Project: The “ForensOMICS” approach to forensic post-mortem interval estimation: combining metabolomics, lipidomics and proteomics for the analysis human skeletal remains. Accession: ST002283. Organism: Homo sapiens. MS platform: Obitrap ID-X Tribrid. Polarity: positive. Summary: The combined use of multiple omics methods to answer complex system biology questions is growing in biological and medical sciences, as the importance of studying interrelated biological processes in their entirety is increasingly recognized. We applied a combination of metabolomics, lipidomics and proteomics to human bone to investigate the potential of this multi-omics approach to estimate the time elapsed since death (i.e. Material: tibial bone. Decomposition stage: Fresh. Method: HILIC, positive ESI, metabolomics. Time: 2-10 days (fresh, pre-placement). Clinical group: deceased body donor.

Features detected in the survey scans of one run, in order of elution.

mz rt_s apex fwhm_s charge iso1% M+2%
540.445 305 5.6e4 5 - - -
328.232 305 5.2e4 10 - - -
842.523 305 5.0e4 10 - - -
745.585 305 4.6e4 19 - - -
709.945 305 1.3e5 28 - - -
175.001 306 1.2e5 6 - - -
902.626 306 6.9e4 9 - - -
273.083 307 1.2e5 3 - - -
258.952 307 6.7e4 5 - - -
136.595 307 5.9e4 5 - - -
753.469 307 1.7e5 3 - - -
181.009 307 1.5e5 7 - - -
775.482 307 1.4e5 4 - - -
475.218 307 7.9e4 6 - - -
494.250 307 6.6e4 7 - - -
141.102 307 6.6e4 8 - - -
317.047 307 6.0e4 5 - - -
137.498 307 5.8e4 5 - - -
712.004 308 3.2e5 38 - - -
682.495 308 2.8e5 34 - - -
114.061 308 2.1e5 5 - - -
283.174 308 2.0e5 81 - - -
538.009 308 1.4e5 13 - - -
580.428 308 1.2e5 3 - - -
526.430 308 1.1e5 9 - - -
250.104 308 1.1e5 4 - - -
582.035 308 1.0e5 7 - - -
511.326 308 8.7e4 14 - - -
817.642 308 8.6e4 8 - - -
622.103 308 8.3e4 18 - - -
841.520 308 7.7e4 4 2 91 -
577.867 308 7.4e4 12 - - -
902.125 308 7.0e4 5 - - -
609.385 308 7.0e4 3 - - -
325.149 308 6.8e4 10 - - -
688.433 308 6.3e4 24 - - -
496.419 308 6.2e4 20 - - -
732.459 308 5.9e4 6 - - -
556.440 308 5.8e4 14 - - -
612.759 308 5.6e4 22 - - -
